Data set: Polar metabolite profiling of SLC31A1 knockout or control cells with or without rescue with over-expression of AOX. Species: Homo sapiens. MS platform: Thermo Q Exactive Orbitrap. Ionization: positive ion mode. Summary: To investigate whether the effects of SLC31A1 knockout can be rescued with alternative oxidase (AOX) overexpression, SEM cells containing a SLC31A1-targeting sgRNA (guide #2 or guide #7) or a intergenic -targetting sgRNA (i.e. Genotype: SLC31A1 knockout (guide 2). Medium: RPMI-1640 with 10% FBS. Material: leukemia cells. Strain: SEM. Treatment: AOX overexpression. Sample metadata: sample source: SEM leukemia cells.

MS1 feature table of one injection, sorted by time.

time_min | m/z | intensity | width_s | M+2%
10.98 | 345.042 | 4.1e4 | 14 | -
10.98 | 174.076 | 4.1e4 | 293 | -
10.98 | 172.060 | 3.5e4 | 18 | -
11.01 | 475.068 | 2.2e5 | 17 | -
11.01 | 524.124 | 1.9e5 | 20 | -
11.01 | 185.105 | 1.3e5 | 83 | -
11.01 | 435.075 | 1.0e5 | 38 | -
11.01 | 319.113 | 7.2e4 | 12 | -
11.01 | 375.052 | 6.5e4 | 18 | -
11.01 | 498.145 | 6.0e4 | 29 | -
11.01 | 489.085 | 5.2e4 | 35 | -
11.01 | 374.091 | 4.5e4 | 43 | -
11.01 | 205.191 | 4.1e4 | 291 | -
11.01 | 267.145 | 3.1e4 | 9 | -
11.03 | 229.045 | 2.2e5 | 20 | -
11.03 | 181.008 | 1.4e5 | 43 | -
11.03 | 333.043 | 1.3e5 | 44 | -
11.03 | 375.113 | 1.3e5 | 14 | -
11.03 | 403.144 | 1.2e5 | 20 | -
11.03 | 394.095 | 6.3e4 | 47 | -
11.03 | 503.101 | 5.1e4 | 50 | -
11.03 | 462.145 | 5.1e4 | 14 | -
11.03 | 538.141 | 4.7e4 | 31 | -
11.03 | 246.108 | 4.2e4 | 24 | -
11.06 | 472.129 | 2.8e5 | 115 | -
11.06 | 243.050 | 2.7e5 | 12 | -
11.06 | 381.041 | 2.1e5 | 14 | -
11.06 | 403.084 | 9.4e4 | 61 | -
11.06 | 160.076 | 7.5e4 | 83 | -
11.06 | 379.086 | 7.3e4 | 139 | -
11.06 | 417.064 | 6.1e4 | 52 | -
11.06 | 184.115 | 5.6e4 | 32 | -
11.06 | 744.079 | 5.2e4 | 11 | -
11.06 | 195.029 | 4.7e4 | 14 | -
11.06 | 463.088 | 4.0e4 | 6 | -
11.06 | 175.181 | 4.0e4 | 18 | -
11.06 | 367.070 | 4.0e4 | 20 | -
11.06 | 153.018 | 3.6e4 | 12 | -
11.06 | 160.133 | 3.2e4 | 21 | -
11.08 | 327.079 | 2.8e5 | 12 | -
11.08 | 388.144 | 1.6e5 | 17 | -
11.08 | 350.154 | 1.3e5 | 11 | -
11.08 | 355.097 | 9.5e4 | 30 | -
11.08 | 184.100 | 7.8e4 | 83 | -
11.08 | 330.081 | 6.4e4 | 49 | -
11.08 | 343.053 | 5.8e4 | 14 | -
11.08 | 299.037 | 5.7e4 | 21 | -
11.08 | 425.083 | 4.0e4 | 8 | -
11.08 | 495.110 | 3.8e4 | 12 | -
11.08 | 75.100 | 3.0e4 | 34 | -
11.11 | 470.079 | 1.2e5 | 14 | -
11.11 | 100.112 | 7.5e4 | 367 | -
11.11 | 265.055 | 6.7e4 | 11 | -
11.11 | 412.108 | 6.7e4 | 43 | -
11.11 | 310.123 | 4.6e4 | 21 | -
11.11 | 556.148 | 4.3e4 | 73 | -
11.11 | 184.119 | 3.6e4 | 17 | -
11.11 | 363.150 | 3.4e4 | 12 | -
11.11 | 84.064 | 2.9e4 | 9 | -
11.13 | 112.050 | 6.7e4 | 11 | -
11.13 | 153.090 | 4.5e4 | 29 | -
11.13 | 290.269 | 3.0e4 | 6 | -
11.16 | 210.105 | 7.1e4 | 32 | -
11.16 | 444.378 | 4.0e4 | 106 | -
11.16 | 505.119 | 3.2e4 | 8 | -
11.19 | 112.051 | 1.3e5 | 12 | -
11.19 | 288.071 | 9.8e4 | 24 | -
11.19 | 467.020 | 5.9e4 | 12 | -
11.19 | 333.085 | 3.6e4 | 14 | -
11.19 | 183.077 | 3.3e4 | 78 | -
11.19 | 184.042 | 3.1e4 | 17 | -
11.19 | 323.060 | 3.0e4 | 9 | -
11.21 | 426.006 | 2.6e5 | 14 | -
11.21 | 354.083 | 1.9e5 | 18 | -
11.21 | 111.092 | 1.4e5 | 271 | -
11.21 | 310.076 | 1.1e5 | 53 | -
11.21 | 330.029 | 7.1e4 | 28 | -
11.21 | 201.135 | 6.7e4 | 50 | -
11.21 | 460.130 | 6.6e4 | 23 | -
11.21 | 359.038 | 5.1e4 | 12 | -
11.21 | 410.090 | 3.6e4 | 12 | -
11.21 | 450.017 | 3.1e4 | 14 | -
11.21 | 342.081 | 3.1e4 | 18 | -
11.21 | 168.066 | 3.1e4 | 11 | -
11.24 | 266.134 | 9.7e4 | 85 | -
11.24 | 89.071 | 5.6e4 | 283 | -
11.24 | 477.098 | 4.6e4 | 11 | -
11.24 | 485.089 | 3.6e4 | 12 | -
11.24 | 560.122 | 3.4e4 | 11 | -
11.24 | 496.110 | 3.1e4 | 12 | -
11.26 | 706.077 | 1.1e5 | 26 | -
11.26 | 521.113 | 6.3e4 | 81 | -
11.26 | 353.086 | 4.7e4 | 11 | -
11.26 | 360.053 | 4.5e4 | 26 | -
11.26 | 337.134 | 4.0e4 | 11 | -
11.26 | 465.084 | 3.9e4 | 32 | -
11.26 | 216.050 | 3.6e4 | 26 | -
11.29 | 202.119 | 2.0e5 | 35 | -
11.29 | 458.114 | 6.2e4 | 101 | -
11.29 | 175.144 | 5.3e4 | 14 | -
